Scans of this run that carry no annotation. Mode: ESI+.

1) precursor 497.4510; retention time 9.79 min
80.9527 <27> 90.9828 <320> 101.0784 <42> 102.0735 <23> 147.0086 <38>
158.9697 <178> 190.9053 <36> 195.9785 <22> 216.9209 <21> 226.9228 <43>
226.9559 <331> 227.9540 <49> 233.0511 <20> 269.2935 <24> 273.2863 <23>
281.2031 <24> 311.1714 <30> 326.8842 <21> 327.8879 <21> 342.2642 <28>
361.2466 <31> 362.9184 <50> 369.2934 <29> 465.4054 <33> 465.4412 <21>
482.3802 <20> 489.7890 <22> 491.2372 <20> 494.3101 <31> 494.4413 <24>
494.5655 <96> 495.2222 <21> 495.2857 <24> 495.5742 <84> 495.7989 <20>
497.4447 <1000>

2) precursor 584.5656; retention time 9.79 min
85.1087 <135> 97.0743 <126> 123.1247 <116> 158.9668 <126> 159.1052 <98>
175.0372 <98> 216.9345 <135> 226.9202 <153> 232.0788 <102> 233.2245 <102>
266.2172 <112> 266.2899 <233> 267.2962 <167> 269.3160 <116> 280.2790 <98>
280.3029 <233> 281.2993 <116> 284.2955 <112> 292.9341 <126> 298.3087 <540>
331.9522 <167> 399.9399 <163> 446.9364 <112> 450.9213 <121> 492.9213 <140>
548.5483 <219> 566.5480 <502> 567.4951 <102> 567.5511 <167> 568.2347 <112>
568.5516 <181> 570.2477 <126> 582.3079 <121> 582.3738 <302> 582.8659 <135>
584.5686 <1000>

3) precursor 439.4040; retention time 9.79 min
219.2136 <45> 226.9642 <116> 231.1864 <45> 237.0454 <58> 246.2110 <42>
268.9669 <63> 357.9838 <61> 359.2192 <53> 368.9780 <53> 437.1930 <63>
437.2453 <47> 439.4087 <1000>

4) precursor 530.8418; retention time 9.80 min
90.9854 <231> 91.9881 <41> 158.9704 <303> 163.0020 <42> 226.9554 <1000>
227.9514 <47> 228.9683 <61> 256.9660 <61> 309.1199 <41> 326.9035 <47>
510.3376 <41>

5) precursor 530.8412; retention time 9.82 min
90.9837 <297> 158.9696 <364> 159.0415 <48> 181.1033 <95> 190.9021 <43>
226.9016 <69> 226.9549 <1000> 228.9615 <41> 255.1411 <58> 256.9443 <45>
280.8712 <52> 299.1925 <41> 315.9742 <67> 336.9131 <45> 362.9215 <93>
395.7852 <58> 397.0230 <48> 397.1917 <56> 407.0011 <48> 415.9669 <50>
420.3571 <45> 461.0421 <52> 465.0127 <45> 528.2745 <80> 529.2829 <41>

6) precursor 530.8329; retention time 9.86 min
90.9824 <169> 158.9688 <149> 189.0245 <56> 225.0197 <43> 226.9541 <1000>

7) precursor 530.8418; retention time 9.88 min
80.9542 <49> 90.9817 <171> 124.9847 <58> 158.9692 <255> 226.9547 <1000>
227.1559 <43> 227.9530 <78> 228.9650 <62> 270.9723 <74> 297.0020 <51>
315.9199 <43> 327.0470 <53> 362.7766 <60> 365.0208 <76> 461.0854 <41>
466.2190 <60> 485.3139 <41> 486.9479 <47> 528.2201 <56> 528.4479 <45>

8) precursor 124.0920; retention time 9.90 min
83.0671 <24> 124.0930 <1000>

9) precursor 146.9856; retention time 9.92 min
121.9710 <83> 122.9763 <83> 123.9701 <1000> 133.9672 <114> 146.9861 <325>

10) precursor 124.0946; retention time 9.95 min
82.0717 <11> 83.0687 <37> 85.0584 <12> 124.0925 <1000>

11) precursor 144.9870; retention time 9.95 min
121.9720 <1000> 123.9691 <67> 131.9665 <148> 144.9877 <336>

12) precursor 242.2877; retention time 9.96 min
85.1093 <112> 105.0093 <23> 107.9741 <103> 142.9884 <37> 172.9863 <17>
174.0200 <18> 197.9925 <24> 242.2880 <1000>

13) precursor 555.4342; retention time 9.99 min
150.0956 <76> 158.9684 <116> 171.9843 <57> 177.1655 <62> 187.0233 <57>
201.9606 <59> 216.9284 <57> 218.9233 <83> 226.9486 <112> 228.0343 <59>
235.9677 <57> 259.9174 <59> 264.2226 <57> 264.2749 <95> 265.2877 <100>
273.2014 <59> 278.2878 <71> 283.0503 <59> 319.0046 <59> 320.0424 <64>
327.2303 <361> 328.2704 <76> 329.9692 <69> 352.8936 <78> 364.0254 <57>
370.9779 <102> 535.5182 <71> 551.6492 <116> 552.3697 <59> 552.6248 <131>
553.2279 <71> 553.2667 <57> 553.3978 <62> 553.6460 <124> 553.8362 <147>
555.4322 <1000>

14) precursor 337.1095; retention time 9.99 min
90.9821 <46> 132.9932 <76> 135.0110 <127> 198.9939 <56> 210.1014 <41>
223.1311 <81> 254.9738 <66> 298.0302 <66> 337.1055 <1000>

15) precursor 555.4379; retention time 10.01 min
174.9527 <33> 216.9237 <54> 226.9552 <111> 264.2718 <56> 265.2649 <33>
269.3162 <33> 273.1855 <70> 298.3488 <31> 299.3591 <31> 310.2480 <39>
322.2339 <43> 327.2260 <374> 328.2017 <40> 344.9542 <60> 352.8030 <36>
352.9004 <56> 371.1004 <36> 417.2282 <33> 418.6729 <47> 418.9913 <43>
420.7856 <40> 420.8568 <37> 421.7876 <37> 518.0204 <34> 534.5255 <77>
535.5187 <44> 536.7359 <50> 552.5923 <37> 552.6430 <127> 553.2958 <77>
553.3443 <71> 553.4288 <73> 553.6007 <43> 553.6467 <34> 553.8394 <71>
555.4344 <1000>

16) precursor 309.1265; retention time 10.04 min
107.9780 <778> 140.9072 <1000> 197.0860 <528> 226.9559 <583> 238.1088 <555>
240.9595 <722> 243.9470 <500>

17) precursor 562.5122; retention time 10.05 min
90.9823 <104> 123.0009 <39> 158.9704 <172> 166.1076 <53> 204.0676 <63>
226.9549 <492> 259.0004 <37> 261.1114 <42> 266.2874 <56> 283.2669 <63>
284.2782 <40> 284.3070 <84> 361.3988 <50> 362.9244 <130> 397.2352 <43>
426.9412 <42> 427.1577 <39> 434.8986 <42> 464.9849 <45> 487.8791 <40>
492.9832 <47> 496.0111 <48> 497.0385 <63> 503.4036 <42> 519.2867 <63>
543.1754 <39> 548.4835 <40> 548.5427 <61> 559.3741 <203> 559.5197 <437>
559.8536 <63> 559.9335 <42> 560.3856 <188> 560.4323 <59> 560.5217 <240>
562.5169 <1000>

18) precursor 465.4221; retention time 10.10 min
90.9827 <472> 92.9878 <58> 105.0091 <81> 158.9273 <49> 158.9704 <542>
159.9723 <67> 179.1637 <81> 185.9835 <70> 189.1443 <52> 191.0339 <72>
226.9231 <96> 226.9553 <852> 227.9531 <64> 253.1106 <55> 259.0031 <72>
260.9964 <61> 263.9585 <55> 294.9261 <99> 300.8920 <61> 326.8560 <55>
327.1833 <58> 333.0340 <58> 352.8021 <46> 396.9852 <58> 399.1427 <55>
419.2533 <58> 442.0585 <64> 463.2159 <49> 463.3082 <72> 465.4181 <1000>

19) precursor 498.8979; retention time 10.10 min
90.9837 <165> 106.9729 <54> 158.9709 <251> 160.9164 <41> 191.8927 <59>
225.8202 <56> 226.9538 <1000> 227.9531 <90> 237.2149 <43> 265.9707 <43>
328.8648 <45> 362.9311 <118> 369.2300 <59> 497.2762 <50>

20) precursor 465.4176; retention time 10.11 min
90.9826 <361> 101.0765 <34> 105.0136 <42> 158.9670 <439> 160.9796 <35>
189.1409 <30> 190.9856 <28> 200.9433 <42> 208.9151 <53> 226.9526 <586>
227.8212 <32> 227.9626 <60> 228.9635 <60> 238.0662 <35> 239.7793 <42>
240.1324 <39> 260.0706 <35> 294.9993 <28> 296.9023 <32> 297.8287 <67>
298.9741 <41> 333.0763 <35> 352.7975 <35> 396.9871 <32> 397.1901 <41>
404.2579 <42> 417.1494 <34> 436.4045 <28> 463.3061 <35> 465.4202 <1000>

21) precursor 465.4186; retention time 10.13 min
90.9821 <494> 128.9608 <64> 154.9957 <98> 158.9678 <454> 159.9708 <58>
188.0552 <101> 216.9277 <86> 226.9546 <957> 227.9563 <55> 228.9463 <68>
259.1302 <49> 265.9698 <61> 285.0765 <86> 297.0755 <89> 307.1031 <68>
348.8941 <61> 381.0109 <64> 397.0215 <49> 414.9591 <64> 422.3676 <61>
465.4187 <1000>

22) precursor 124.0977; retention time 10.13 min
82.0722 <741> 100.9584 <889> 107.0646 <1000>

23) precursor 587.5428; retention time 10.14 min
90.9827 <213> 133.9875 <79> 140.0693 <117> 193.0224 <75> 200.9518 <71>
216.9220 <88> 219.0325 <142> 226.9569 <521> 227.9624 <83> 237.1982 <112>
252.8748 <67> 252.9646 <71> 258.9548 <100> 268.9370 <83> 284.9255 <96>
294.9448 <88> 317.2176 <100> 334.2068 <83> 339.9638 <71> 348.9869 <79>
352.8958 <71> 408.8227 <112> 425.9272 <79> 431.2241 <79> 451.0001 <75>
451.0842 <75> 454.9776 <104> 520.8232 <104> 540.2520 <104> 579.2037 <100>
582.8643 <96> 584.4987 <112> 585.3683 <129> 585.4768 <400> 585.5045 <312>
587.5444 <1000>

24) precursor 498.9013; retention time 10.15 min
90.9833 <701> 101.0664 <43> 158.9669 <138> 170.1811 <65> 226.9561 <1000>
228.9631 <60> 296.8745 <45> 362.9324 <143> 430.9020 <52>

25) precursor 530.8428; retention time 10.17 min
90.9828 <314> 158.9684 <174> 190.9771 <41> 200.9624 <50> 226.9537 <1000>
258.9470 <52> 294.9450 <54>

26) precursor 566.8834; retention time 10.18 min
90.9838 <190> 158.9711 <190> 226.9551 <1000> 266.2726 <64> 283.2622 <72>
284.3008 <72> 294.9457 <93> 328.3326 <51> 362.9264 <297> 430.9126 <177>
498.8932 <64> 519.9597 <43> 522.0190 <41> 531.5474 <43> 548.5417 <120>
551.5782 <66> 563.4595 <49> 564.5999 <57>

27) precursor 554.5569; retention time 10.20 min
118.0348 <107> 158.9691 <117> 216.9277 <308> 217.9283 <87> 226.9519 <104>
251.1314 <87> 254.2773 <174> 256.2647 <144> 266.2740 <84> 282.2780 <84>
282.9804 <84> 284.8315 <124> 284.9173 <87> 298.3204 <120> 299.3224 <107>
299.3510 <94> 316.1990 <80> 318.9607 <107> 347.9969 <94> 351.0140 <94>
352.9223 <110> 420.8815 <117> 421.2301 <80> 422.8706 <90> 482.4482 <87>
502.3122 <117> 505.9916 <154> 512.9868 <107> 520.5372 <84> 536.5439 <903>
537.5523 <110> 551.5489 <308> 551.6342 <1000> 552.5250 <114> 552.6395 <498>
554.5496 <769>

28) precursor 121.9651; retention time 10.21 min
83.0690 <1000> 94.0692 <857>

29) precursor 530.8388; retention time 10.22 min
90.9821 <222> 158.9667 <311> 184.9007 <43> 190.0176 <50> 191.1139 <52>
219.9175 <65> 226.9560 <1000> 227.9612 <63> 269.8138 <55> 304.9533 <46>
307.2329 <46> 313.0713 <44> 326.9578 <74> 359.2137 <54> 362.9291 <124>
371.2097 <43> 376.9682 <48> 395.0359 <48> 420.3547 <41> 448.2990 <41>
453.0110 <65> 462.9795 <55> 481.9754 <61> 489.1688 <52> 507.2161 <44>
529.3057 <70>

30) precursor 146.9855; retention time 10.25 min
121.9724 <52> 123.9697 <1000> 133.9664 <103> 146.9862 <356>

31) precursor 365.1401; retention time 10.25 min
90.9822 <732> 123.1220 <57> 156.9965 <94> 158.9719 <488> 162.9970 <60>
172.0521 <110> 226.9562 <1000> 237.1174 <80> 299.1283 <64> 304.9958 <67>

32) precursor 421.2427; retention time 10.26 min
147.0018 <88> 161.0242 <76> 218.9224 <126> 219.1035 <50> 225.0592 <76>
226.8876 <91> 226.9610 <177> 256.9162 <66> 263.9482 <114> 293.0874 <66>
321.1408 <120> 322.1615 <63> 337.1998 <91> 350.9730 <63> 351.0082 <60>
353.0241 <54> 354.9763 <57> 378.2143 <63> 418.4073 <85> 419.2493 <73>
419.3522 <50> 421.2377 <1000>

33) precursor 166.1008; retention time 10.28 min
82.0362 <62> 107.0657 <53> 123.1051 <128> 124.0928 <1000> 125.0854 <241>
125.1138 <56> 148.0917 <128> 151.1167 <75> 166.1022 <616>

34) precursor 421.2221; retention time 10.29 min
149.0229 <391> 158.9686 <688> 166.1026 <328> 181.1186 <328> 195.9781 <281>
221.0577 <453> 226.8851 <500> 226.9429 <1000> 305.0070 <281> 321.1459 <985>
322.1231 <266> 343.1616 <281> 353.0645 <328> 354.0504 <406> 359.1516 <375>
361.2381 <250> 377.2043 <516> 383.7632 <328> 419.2300 <266> 419.2881 <313>

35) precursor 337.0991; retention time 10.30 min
135.0033 <889> 158.9394 <889> 165.0966 <815> 167.1848 <741> 196.0060 <778>
209.0803 <815> 219.1057 <963> 269.1224 <630> 294.9815 <1000> 296.3254 <1000>

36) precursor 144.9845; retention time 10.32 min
121.9714 <1000> 131.9657 <104> 144.9866 <208>

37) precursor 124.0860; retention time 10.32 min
82.0741 <1000> 85.8680 <690>

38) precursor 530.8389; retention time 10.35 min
90.9851 <303> 107.9715 <47> 158.9678 <194> 160.9767 <56> 213.9885 <43>
226.9541 <1000> 227.9625 <55>

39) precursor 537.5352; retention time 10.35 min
81.0740 <74> 137.1350 <65> 158.9677 <53> 161.0582 <56> 165.0126 <59>
169.0060 <80> 200.9611 <77> 223.9220 <65> 226.9615 <68> 252.2776 <74>
263.0691 <50> 268.9641 <59> 279.0532 <77> 281.2723 <53> 281.3021 <104>
282.1663 <83> 282.2828 <1000> 283.2857 <305> 284.2667 <62> 284.2924 <98>
299.3114 <340> 300.3153 <86> 300.9880 <86> 312.2907 <50> 324.9953 <53>
339.1693 <77> 369.0513 <80> 370.1783 <53> 373.1530 <62> 403.0731 <53>
404.8082 <62> 473.0287 <74> 483.2963 <53> 504.2756 <98> 520.4982 <65>
535.5319 <148>

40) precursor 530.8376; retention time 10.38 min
90.9856 <177> 91.9869 <40> 158.9685 <217> 226.9541 <1000> 227.9573 <138>
294.9489 <85> 362.9247 <57> 392.9924 <51> 523.6007 <51> 527.0763 <50>

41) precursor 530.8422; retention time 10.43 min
90.9846 <271> 91.9878 <56> 120.9918 <70> 158.9652 <206> 189.0501 <49>
226.9543 <1000> 528.5317 <47>

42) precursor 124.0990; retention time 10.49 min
81.8800 <217> 83.0671 <1000> 84.0643 <283> 105.0185 <228> 109.0409 <413>

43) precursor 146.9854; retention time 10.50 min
123.9702 <1000> 124.9662 <53> 133.9651 <108> 146.9874 <361>

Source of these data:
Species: Homo sapiens
Acquired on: impact
Time: day 2
Extract: ethanol-water (9:1)
Material: feces
Clinical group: healthy
Method: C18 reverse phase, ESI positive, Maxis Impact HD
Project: Malawi Legume Study
